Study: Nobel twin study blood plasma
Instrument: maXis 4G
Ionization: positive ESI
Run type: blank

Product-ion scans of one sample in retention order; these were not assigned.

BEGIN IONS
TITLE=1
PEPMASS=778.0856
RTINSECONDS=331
778.0833 18
736.0343 18
694.0026 100
640.2013 9
579.9648 9
554.6310 9
522.9521 9
465.2233 10
341.6712 9
313.1569 12
312.1396 9
297.9343 10
297.1305 11
226.7513 10
215.9667 9
210.9238 9
182.9684 10
177.0529 11
END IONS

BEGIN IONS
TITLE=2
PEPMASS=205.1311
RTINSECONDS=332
205.1301 100
198.9905 5
197.0210 8
196.1329 26
182.9938 8
178.1249 8
164.1191 9
161.9809 4
159.1201 9
145.0176 5
84.9576 10
END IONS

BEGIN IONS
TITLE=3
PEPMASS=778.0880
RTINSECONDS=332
737.0461 20
736.0475 38
694.9991 22
693.9857 100
677.1951 29
544.8765 21
539.2539 30
501.2244 24
494.2815 73
472.3028 50
449.9571 27
429.9584 24
414.3045 29
389.9459 24
299.1427 20
245.0863 22
210.1288 19
159.1002 19
END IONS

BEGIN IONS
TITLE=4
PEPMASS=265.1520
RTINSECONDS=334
254.1429 100
251.1954 21
245.1427 70
239.1797 15
235.1391 20
228.9278 19
226.1247 19
218.0930 14
185.0395 15
181.9326 15
168.0164 42
161.0108 16
159.1119 15
156.9758 16
121.1005 32
121.0688 16
113.9850 37
99.0776 15
END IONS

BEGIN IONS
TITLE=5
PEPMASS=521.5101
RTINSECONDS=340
509.5068 13
507.5054 100
500.4885 16
498.5068 42
487.1431 11
454.9316 16
450.5369 14
443.4834 15
425.1439 13
386.4755 14
351.2148 11
317.1235 12
281.0525 11
229.9257 14
228.0537 12
159.1146 18
158.0396 12
115.0097 11
END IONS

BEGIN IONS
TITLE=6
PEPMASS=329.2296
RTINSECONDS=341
329.2314 100
313.2366 7
306.8755 7
294.0413 9
282.0574 7
267.0543 10
261.1925 7
228.9992 7
216.0288 7
207.0198 8
193.0417 7
184.1764 8
180.0171 7
171.0141 15
163.0190 9
158.9058 7
156.0612 7
85.1077 11
END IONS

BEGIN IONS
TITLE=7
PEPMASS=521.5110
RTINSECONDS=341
519.0142 14
507.9954 38
507.4986 100
498.4961 60
492.1960 13
482.6989 14
479.0688 18
462.2361 14
454.9160 17
435.5107 14
413.1320 13
345.0499 17
337.1016 15
283.0237 13
240.9234 17
233.0148 15
189.0288 14
131.0829 13
END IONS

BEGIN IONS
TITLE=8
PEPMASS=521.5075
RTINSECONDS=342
507.4950 100
498.9988 10
498.4898 50
480.9922 17
403.1544 9
365.1765 10
356.0926 11
351.9760 10
332.9007 11
305.2542 8
303.9446 9
299.0797 11
282.1749 11
239.0954 9
219.1353 12
215.0559 8
181.0844 13
129.0726 13
END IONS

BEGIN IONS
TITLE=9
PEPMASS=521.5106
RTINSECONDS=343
516.5056 19
514.6047 12
507.4990 100
498.7232 13
498.4844 38
464.0812 13
451.9946 18
442.4917 16
403.1837 12
393.0906 13
362.7730 13
350.9708 13
302.2106 15
263.9808 13
262.9901 15
187.1452 12
145.1021 14
124.0831 13
END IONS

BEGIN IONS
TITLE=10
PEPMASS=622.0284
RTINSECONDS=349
622.0303 100
558.0127 1
543.0747 1
541.0099 1
540.0037 12
477.9918 4
393.9738 2
351.9587 2
334.9355 1
332.9563 2
309.9579 2
289.9456 3
252.9347 2
247.9335 2
246.9190 2
245.9390 3
225.9250 2
182.9724 2
END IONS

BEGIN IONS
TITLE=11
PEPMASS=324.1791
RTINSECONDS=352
324.1768 100
287.1944 13
279.2592 7
269.0353 8
264.0768 8
262.1028 10
245.0793 15
241.1014 8
233.1513 9
219.0565 13
215.0643 14
189.0242 7
179.1650 14
154.0491 10
127.1149 12
123.9808 9
101.0719 8
82.9447 10
END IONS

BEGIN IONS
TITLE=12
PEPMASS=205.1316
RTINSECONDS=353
205.1342 100
186.1012 7
181.1335 15
178.1194 36
177.0105 12
169.0245 12
166.0960 11
163.0293 8
162.0115 13
145.1542 7
144.9480 11
143.9984 8
139.9770 12
122.0701 9
113.0338 8
END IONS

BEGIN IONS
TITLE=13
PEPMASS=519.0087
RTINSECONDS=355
516.4977 23
508.4891 17
507.9876 32
507.4977 88
498.9903 17
498.4896 100
489.5065 23
451.4929 24
422.1759 17
402.7936 26
375.9134 22
364.1656 17
352.1866 25
339.0132 19
338.2242 18
330.0322 17
241.1934 20
194.0301 20
END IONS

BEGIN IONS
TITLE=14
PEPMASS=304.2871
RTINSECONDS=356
304.2845 100
263.1355 11
262.7786 12
256.2622 15
256.0443 10
245.0804 22
243.0508 9
228.0964 8
221.0281 8
215.0159 9
205.0013 10
189.0883 10
177.0045 10
158.9690 12
139.0778 9
124.0856 8
107.0884 10
90.9487 10
END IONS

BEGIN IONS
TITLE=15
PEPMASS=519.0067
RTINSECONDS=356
508.5119 11
507.4995 100
507.4472 13
498.4932 65
484.3046 11
481.1317 13
465.2864 12
463.2198 12
458.0540 12
457.0344 12
453.9393 12
430.1080 14
408.8372 13
343.1979 11
280.9462 11
236.9333 12
150.9704 13
111.9770 14
END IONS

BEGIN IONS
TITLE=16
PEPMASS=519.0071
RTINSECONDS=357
516.2778 19
514.6666 14
510.5832 12
507.9950 16
507.4985 100
499.0075 13
498.5036 35
472.9265 12
460.1291 17
442.9832 12
441.2924 12
357.0510 11
320.9207 11
288.0268 20
282.9137 13
226.9565 11
225.0423 22
150.9702 19
END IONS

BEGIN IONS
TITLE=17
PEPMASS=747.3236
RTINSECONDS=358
747.3228 11
678.4411 9
496.2356 9
463.1980 15
462.2058 36
461.1965 100
443.1840 38
401.1683 12
341.1459 9
299.1599 11
271.1529 9
242.1353 10
241.1343 14
238.1058 9
212.9257 8
211.1310 12
211.0847 8
173.0125 9
END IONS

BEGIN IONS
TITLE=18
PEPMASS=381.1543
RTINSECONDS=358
373.6527 19
372.1467 62
328.9332 20
326.1508 26
320.0863 20
317.3964 24
301.1509 23
300.1454 26
299.1410 100
298.7495 21
293.1421 67
271.1451 30
253.1348 26
214.1063 17
209.1113 18
172.0530 19
141.0151 17
117.0934 20
END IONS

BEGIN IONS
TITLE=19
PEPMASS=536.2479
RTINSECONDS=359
536.2501 100
476.2282 25
428.1082 6
416.2140 21
371.7078 6
368.0674 5
353.0600 6
335.2621 6
281.3460 6
281.0545 6
270.1089 5
269.0070 6
236.1375 10
222.8953 6
134.0954 10
132.0878 10
117.0682 5
97.0649 5
END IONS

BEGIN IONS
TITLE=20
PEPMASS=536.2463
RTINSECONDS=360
536.2498 100
507.4640 5
477.2311 5
476.2304 21
476.1760 6
459.1256 5
416.1994 6
385.2635 6
357.1786 6
356.1772 7
250.9108 5
214.1631 18
203.1315 5
187.1546 6
186.1286 5
132.0948 7
131.0839 5
120.0971 6
END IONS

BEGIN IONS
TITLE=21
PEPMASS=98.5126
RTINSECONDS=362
96.0081 20
88.0289 21
88.0071 19
87.0031 100
81.0683 5
77.9988 23
END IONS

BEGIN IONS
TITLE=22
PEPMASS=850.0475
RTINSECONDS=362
850.0509 17
810.0229 7
809.0023 21
807.9995 100
695.9604 3
675.9817 5
580.1268 3
465.7971 3
393.9912 3
359.9486 4
347.9919 3
260.9764 4
245.9395 4
243.9378 5
234.8635 3
228.9087 6
227.9305 8
114.1295 3
END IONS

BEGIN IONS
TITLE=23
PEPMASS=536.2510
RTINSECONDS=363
536.2490 100
496.9201 12
476.2190 17
453.9534 12
414.2980 12
373.1015 13
305.2170 13
302.9320 12
296.1716 21
285.0137 17
251.0228 12
245.0800 13
222.9886 14
184.0718 13
148.0003 12
134.0984 15
131.0860 15
80.9458 11
END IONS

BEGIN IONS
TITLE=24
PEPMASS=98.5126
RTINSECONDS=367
96.9990 86
96.0097 79
95.0073 43
87.0072 100
77.9981 29
END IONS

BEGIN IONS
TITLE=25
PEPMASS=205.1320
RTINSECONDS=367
205.1303 100
202.1449 12
178.1284 8
161.0795 16
154.9542 21
137.0794 7
130.9201 8
111.1208 18
109.1054 13
109.0654 7
84.9607 18
81.0325 12
END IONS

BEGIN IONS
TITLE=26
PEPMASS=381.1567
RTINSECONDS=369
369.0225 19
363.1506 58
332.1436 22
300.1509 24
299.1383 100
297.1429 22
285.1247 41
283.0939 19
269.1327 29
258.1371 17
256.1016 19
253.1347 18
242.1009 21
224.1143 18
196.1164 20
148.0678 16
113.0005 16
96.1189 16
END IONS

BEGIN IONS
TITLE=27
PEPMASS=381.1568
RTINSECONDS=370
372.1519 50
334.8933 20
315.9564 25
300.1447 53
299.1365 100
293.1426 43
285.1345 33
280.1272 21
266.1260 28
257.1208 21
254.1065 18
239.1221 18
236.8294 19
225.1059 18
223.1178 21
211.1214 21
211.0896 20
141.0211 32
END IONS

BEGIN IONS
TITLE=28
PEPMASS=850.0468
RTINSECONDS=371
850.0553 3
808.0036 21
439.2004 4
438.1982 22
437.1940 100
415.2157 4
119.0841 3
END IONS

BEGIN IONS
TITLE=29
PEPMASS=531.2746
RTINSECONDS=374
531.2754 11
434.1840 4
411.1841 4
397.1948 7
307.1234 3
264.1326 4
263.1302 11
135.0804 4
133.0665 11
120.0897 10
119.0862 100
83.0498 5
END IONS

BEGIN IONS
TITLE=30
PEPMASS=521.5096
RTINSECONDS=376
519.4668 11
507.4988 89
498.9951 24
498.6574 11
498.4945 100
487.1731 10
482.5299 10
479.1268 13
470.4824 12
457.5505 15
437.6947 10
427.9369 11
425.5071 13
362.1697 12
327.0026 10
314.0402 11
299.0681 11
250.9184 18
END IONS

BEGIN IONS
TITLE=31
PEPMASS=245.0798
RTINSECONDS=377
245.0802 100
227.1940 4
226.0426 3
221.1536 5
211.1715 3
209.1533 3
206.1407 4
191.1842 7
184.9688 3
163.1468 3
163.0280 3
162.0047 3
158.9981 4
149.0265 3
143.9906 5
132.9619 4
124.0874 14
115.0755 3
END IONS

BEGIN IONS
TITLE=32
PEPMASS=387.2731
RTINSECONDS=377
387.2727 100
369.0070 5
364.0493 3
360.1217 3
324.0404 3
311.9377 3
310.0074 4
285.1737 3
281.2188 3
211.1702 3
188.8686 3
179.0054 3
155.9921 3
149.0155 3
137.1352 3
135.1161 6
113.9856 3
85.0308 3
END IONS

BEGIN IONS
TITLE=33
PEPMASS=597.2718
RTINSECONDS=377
597.2720 100
581.0020 5
437.2221 5
390.1777 5
386.9694 4
344.1726 5
343.1681 4
337.1187 4
311.1395 20
298.1203 6
297.1219 19
297.0875 6
283.1484 6
254.1486 5
226.1140 4
209.9337 5
209.1082 9
197.1052 5
END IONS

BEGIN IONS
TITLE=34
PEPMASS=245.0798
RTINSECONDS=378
245.0794 100
239.0394 4
235.0499 4
229.1235 5
223.8293 5
221.0948 4
212.1472 5
203.0286 4
188.9938 4
169.1506 4
157.0219 4
152.0458 4
128.9579 7
125.9863 4
124.0891 9
123.1161 6
111.1158 4
107.0754 4
END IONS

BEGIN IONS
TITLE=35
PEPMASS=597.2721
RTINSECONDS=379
597.2738 100
464.1911 10
437.1963 10
435.1853 15
395.8954 7
343.1801 7
339.0577 7
311.1407 26
302.2176 7
297.1261 27
240.1755 10
225.1003 7
205.9282 8
199.1247 10
182.0984 9
157.0991 25
139.0676 7
120.0025 7
END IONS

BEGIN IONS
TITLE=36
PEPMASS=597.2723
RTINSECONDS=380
597.2671 100
540.2886 24
515.0435 18
478.2013 26
323.2323 17
312.1377 22
311.1377 59
300.1966 42
299.1350 17
297.1230 79
286.1281 29
241.1819 22
240.1809 30
233.0130 40
207.0644 18
181.9496 20
150.9742 20
129.0863 23
END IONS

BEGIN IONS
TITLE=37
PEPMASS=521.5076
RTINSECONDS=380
508.4898 18
507.9964 24
507.4966 100
499.4568 17
498.5041 59
489.4917 18
441.1533 18
357.2541 13
340.9740 13
329.9709 16
311.0381 17
298.0515 12
223.1008 12
195.9622 15
136.9225 13
132.9408 12
115.9622 15
95.0087 25
END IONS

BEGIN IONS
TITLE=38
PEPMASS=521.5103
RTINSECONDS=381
509.4849 17
508.5028 19
508.0001 35
507.4962 86
498.4943 100
452.9163 20
451.4986 21
442.9776 21
406.9903 16
403.9026 17
346.9607 16
335.9102 18
326.8122 16
324.2336 20
323.1568 16
317.0759 22
259.9497 19
213.9269 18
END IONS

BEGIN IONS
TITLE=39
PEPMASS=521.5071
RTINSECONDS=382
519.0150 21
516.5069 22
507.9785 16
507.5014 100
498.9930 28
498.9627 20
498.4975 29
468.4723 17
431.5044 19
416.9656 16
409.2780 16
405.9919 18
363.2030 21
334.7373 18
313.1189 18
310.9374 22
260.9337 16
256.9673 17
END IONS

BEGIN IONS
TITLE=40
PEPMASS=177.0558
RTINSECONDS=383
168.0399 12
167.0315 18
159.0884 17
158.9717 11
157.9629 10
157.0144 15
152.9884 13
151.9803 11
150.0255 14
149.0493 18
149.0244 100
140.9945 21
138.9505 16
135.9283 14
132.0014 10
130.8898 14
128.9507 14
111.0739 15
END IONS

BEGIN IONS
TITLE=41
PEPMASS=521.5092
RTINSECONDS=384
516.5101 7
510.0197 9
508.4955 17
507.9983 9
507.5014 100
500.8602 8
498.9987 21
498.4939 30
458.9996 9
417.9432 7
412.9457 8
372.1624 9
364.8309 8
359.0396 9
357.2252 7
344.7621 8
335.9171 8
172.9606 7
END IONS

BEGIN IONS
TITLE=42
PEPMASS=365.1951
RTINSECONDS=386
365.1961 100
363.1860 13
333.1816 18
326.0691 14
296.9790 13
289.8938 17
260.1165 14
257.9870 13
254.0998 19
226.1412 16
222.0748 13
192.8880 15
191.0549 12
187.0198 13
185.0471 16
172.8885 15
124.9890 12
90.9781 15
END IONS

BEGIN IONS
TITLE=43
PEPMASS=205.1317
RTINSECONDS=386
205.1337 100
196.1375 18
195.0886 16
187.1256 25
181.0129 13
180.9830 15
179.0004 13
178.1202 23
177.0186 7
165.1113 14
164.9702 15
164.1416 24
163.1022 12
162.1087 16
136.0469 18
118.9438 18
84.9579 11
END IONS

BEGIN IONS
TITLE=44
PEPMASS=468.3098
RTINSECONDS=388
468.3044 69
455.9409 12
448.3023 11
426.5148 10
422.9176 11
337.1242 15
310.7290 11
267.0571 10
219.1017 13
210.1849 15
194.9821 13
184.0731 100
157.1284 15
148.9028 10
136.0502 10
125.0008 14
105.1045 11
104.1052 19
END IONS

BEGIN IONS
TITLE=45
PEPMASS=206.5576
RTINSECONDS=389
204.0521 23
199.0180 14
197.0160 21
195.0525 38
184.0062 9
179.0011 15
172.9499 16
167.0957 10
165.9885 11
163.1497 13
158.9300 12
148.0838 10
136.9453 10
131.0539 15
125.9902 13
106.0378 23
105.0341 100
84.9605 26
END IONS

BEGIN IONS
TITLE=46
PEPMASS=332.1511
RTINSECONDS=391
307.2158 4
150.0660 12
149.0611 100
105.0354 12
END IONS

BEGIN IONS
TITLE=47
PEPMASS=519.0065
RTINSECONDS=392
508.0009 15
507.5006 100
498.9914 19
498.4929 94
480.4825 13
462.9805 14
454.9264 13
433.4998 12
423.9861 14
404.4946 12
401.9445 14
392.3742 18
381.1502 12
371.9647 14
337.1100 12
289.1296 12
248.9198 13
184.0740 19
END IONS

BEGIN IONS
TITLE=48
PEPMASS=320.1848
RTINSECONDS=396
320.1835 100
315.1431 10
278.0845 9
277.1115 10
276.9456 13
275.1600 9
274.9235 12
273.2104 8
216.0695 8
213.1022 10
200.0173 12
193.0043 8
170.0757 8
154.1212 8
145.0556 14
127.1496 9
127.1168 12
123.1216 9
END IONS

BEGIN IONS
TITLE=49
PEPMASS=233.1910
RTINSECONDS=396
233.1923 100
230.0236 12
229.9893 12
217.1571 28
214.9181 18
193.0460 16
191.1497 15
189.1687 13
189.0435 13
159.0101 8
146.9909 12
136.0146 12
124.0028 17
110.9791 13
89.0596 10
END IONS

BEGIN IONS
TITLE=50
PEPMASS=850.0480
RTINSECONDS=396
850.0428 20
809.0029 17
807.9973 100
675.9879 4
451.9586 4
227.9265 5
END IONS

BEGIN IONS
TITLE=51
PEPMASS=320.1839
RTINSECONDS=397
320.1844 100
318.1707 4
300.2449 4
293.0230 6
277.0927 5
275.1741 5
274.1357 4
234.1318 5
208.0690 5
207.1294 5
200.9708 3
165.0506 3
163.1452 3
159.8810 3
153.0951 4
136.1137 5
125.0339 4
122.0605 6
END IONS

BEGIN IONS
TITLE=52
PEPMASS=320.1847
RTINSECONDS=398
320.1838 100
314.6835 4
305.1758 4
302.1008 4
301.0796 3
281.2561 4
280.0547 3
275.1411 5
259.1412 4
232.1956 4
222.1016 3
210.1877 4
205.1305 6
204.9228 4
194.0494 5
156.9884 3
137.0097 4
99.0468 4
END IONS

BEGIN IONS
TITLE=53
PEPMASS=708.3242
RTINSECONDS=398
708.3255 100
664.0710 12
648.2912 13
610.9119 12
588.2786 15
514.0517 10
468.2265 10
465.2750 13
460.9245 9
297.9368 15
255.1054 13
235.1689 11
220.1231 10
207.1169 10
185.1308 10
184.1216 17
129.0708 10
116.0563 11
END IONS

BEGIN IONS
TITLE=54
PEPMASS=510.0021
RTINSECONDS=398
468.0190 58
422.9642 58
401.1586 52
390.1774 83
373.2290 62
357.1785 77
355.0159 56
351.1390 53
319.0797 64
304.9126 59
243.0408 64
224.1077 62
190.9071 52
186.0788 55
184.0726 100
184.0437 52
124.9979 53
80.9477 59
END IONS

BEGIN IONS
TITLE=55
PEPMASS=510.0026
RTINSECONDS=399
507.0759 11
500.1223 9
488.7419 9
483.0718 9
473.0181 9
467.1522 12
427.9122 10
416.2231 11
365.0735 8
355.0937 9
348.9080 12
291.0210 12
284.9395 11
260.0030 11
190.9569 11
184.0744 100
141.9787 11
125.0005 29
END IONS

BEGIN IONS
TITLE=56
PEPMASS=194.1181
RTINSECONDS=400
194.1202 100
190.0400 9
178.1227 9
175.0367 16
170.9763 13
156.0366 17
154.9722 9
141.9764 10
135.0447 43
109.0681 12
107.0489 11
80.9486 5
END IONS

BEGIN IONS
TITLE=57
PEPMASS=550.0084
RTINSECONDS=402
537.9988 16
536.9914 38
532.0118 22
528.9961 22
528.0045 32
527.5093 16
526.9964 100
521.0131 14
519.0208 20
518.5100 19
507.5010 36
498.4886 21
493.2349 22
482.9883 16
393.0950 17
375.0862 15
336.8636 17
115.9608 69
END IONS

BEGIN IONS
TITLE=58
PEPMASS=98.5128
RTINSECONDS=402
96.0098 100
90.9455 13
87.1235 20
87.0081 58
86.0075 17
END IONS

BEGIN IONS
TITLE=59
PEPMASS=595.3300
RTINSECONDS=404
595.3321 100
539.2728 11
354.1697 15
353.1626 87
345.0007 6
339.1522 7
337.1522 12
336.1541 17
335.1551 87
331.8637 6
323.1567 10
317.1425 51
317.0954 9
311.1403 10
305.1502 10
263.1337 6
259.0905 7
232.9935 6
END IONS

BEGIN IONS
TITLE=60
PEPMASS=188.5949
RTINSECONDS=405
187.0942 6
186.0898 100
177.0858 10
170.1076 7
168.0842 17
165.9528 11
164.1064 8
158.9553 6
156.0918 4
150.9595 10
148.0871 11
147.9479 5
147.0760 7
139.0563 9
END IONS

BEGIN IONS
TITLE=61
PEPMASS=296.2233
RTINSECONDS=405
296.2203 30
279.2343 15
261.0838 15
257.2393 17
256.0651 13
249.0446 12
223.0230 13
204.9545 14
203.1846 20
199.0775 12
167.0713 100
149.0591 32
137.1294 15
127.1145 12
123.0368 16
122.0701 12
109.1077 14
95.0910 16
END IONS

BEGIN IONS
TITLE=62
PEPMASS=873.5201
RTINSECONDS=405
696.7175 5
617.3076 5
597.3314 7
596.3366 49
595.3348 100
595.1175 4
540.2520 7
539.2717 17
432.2224 4
354.1677 21
353.1643 66
337.1711 4
336.1588 22
335.1541 78
318.1434 12
317.1432 93
287.0921 9
181.0936 4
END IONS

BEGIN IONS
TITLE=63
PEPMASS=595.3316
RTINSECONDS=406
595.3304 100
433.1088 11
433.0228 8
424.4889 8
355.1717 8
354.1676 20
353.1651 65
336.1635 25
335.1537 88
318.1536 23
317.1440 56
311.1374 12
262.1031 8
257.1318 8
244.2681 8
216.0913 9
213.0999 8
210.1165 8
END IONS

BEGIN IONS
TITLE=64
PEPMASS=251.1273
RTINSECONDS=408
251.1254 100
247.0495 14
236.9549 11
226.9370 15
211.9836 8
209.9386 15
209.1552 16
208.0915 15
205.0448 11
198.0220 9
194.0845 13
175.0900 11
171.9904 9
144.9614 11
133.9785 14
132.9717 12
109.0724 15
99.9879 13
END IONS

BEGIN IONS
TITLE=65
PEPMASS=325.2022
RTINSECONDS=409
325.2045 66
323.2622 5
293.1762 32
284.1403 5
270.1451 8
269.1370 62
253.0370 5
247.9068 5
238.1124 12
237.1135 100
210.1160 20
209.1171 78
209.0808 5
208.8524 5
191.1048 11
163.0408 6
153.0606 5
123.0997 5
END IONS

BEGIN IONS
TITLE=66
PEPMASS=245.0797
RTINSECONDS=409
245.0815 100
236.9770 10
233.0154 7
221.9175 8
212.1431 22
202.1099 7
200.0313 10
189.1140 9
187.1229 11
180.0224 7
176.9444 6
173.9303 6
163.1137 8
161.0025 11
144.9919 13
143.9931 9
134.9581 13
124.0866 10
END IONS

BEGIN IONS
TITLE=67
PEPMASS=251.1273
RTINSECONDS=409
251.1256 100
206.9806 10
206.1639 17
190.9352 18
177.0938 10
174.1410 10
165.0915 9
161.1317 12
158.0249 14
139.0776 11
137.0889 14
136.9332 12
136.0156 9
129.0685 14
122.0568 14
116.9690 21
95.0501 11
80.9484 14
END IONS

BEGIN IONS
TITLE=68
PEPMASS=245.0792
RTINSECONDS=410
245.0780 100
234.9930 8
229.1257 9
226.1570 7
221.0154 9
220.9231 7
217.1610 8
216.1122 7
215.1333 12
205.1232 7
204.9676 9
166.9363 8
153.0881 9
153.0585 9
148.9746 11
143.9983 9
124.0861 26
82.9786 7
END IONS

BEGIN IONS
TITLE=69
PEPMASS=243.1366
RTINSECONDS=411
243.1358 100
239.0336 5
237.0686 4
227.1563 4
225.1480 7
216.1096 5
207.1828 4
205.0441 5
203.0396 4
196.1111 4
191.1814 4
189.1646 4
189.1269 4
188.1236 4
180.0584 4
177.9816 4
149.1175 4
95.0822 4
END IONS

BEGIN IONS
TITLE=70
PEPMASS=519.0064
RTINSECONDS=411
516.5217 19
507.9983 27
507.4933 47
499.0224 18
498.5071 19
462.2299 13
451.4924 20
442.1444 15
410.9694 15
308.1552 15
291.2454 13
291.0079 14
277.0029 13
254.9803 17
253.9245 12
184.0755 100
124.0874 14
104.1107 15
END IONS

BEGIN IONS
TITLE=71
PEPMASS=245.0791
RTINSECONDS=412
245.0800 100
243.1324 8
223.0604 8
221.0157 10
219.1339 8
198.1358 15
187.1457 7
178.8916 12
166.9962 7
162.9676 8
145.0504 14
139.0433 13
139.0064 15
126.0799 10
125.9880 10
124.1094 10
124.0870 19
101.0581 10
END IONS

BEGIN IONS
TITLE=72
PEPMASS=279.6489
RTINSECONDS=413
271.1414 25
240.0945 65
237.1780 24
233.1326 27
231.9168 28
228.9880 25
222.1244 27
216.9558 25
206.9741 36
203.0061 37
201.0958 24
199.8677 27
186.0781 24
184.0770 100
176.0557 24
173.0352 24
127.1566 38
124.9978 72
END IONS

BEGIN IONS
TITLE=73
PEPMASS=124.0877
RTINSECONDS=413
124.0853 100
97.0664 10
END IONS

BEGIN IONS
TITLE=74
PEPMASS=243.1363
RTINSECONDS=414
243.1366 100
229.1644 3
226.0719 3
209.9314 4
198.9861 4
197.0179 3
186.8959 3
185.9841 3
180.0897 4
172.1007 5
166.1286 3
162.0071 3
159.9698 5
141.9659 3
132.9791 3
113.9624 3
113.1237 3
95.0165 3
END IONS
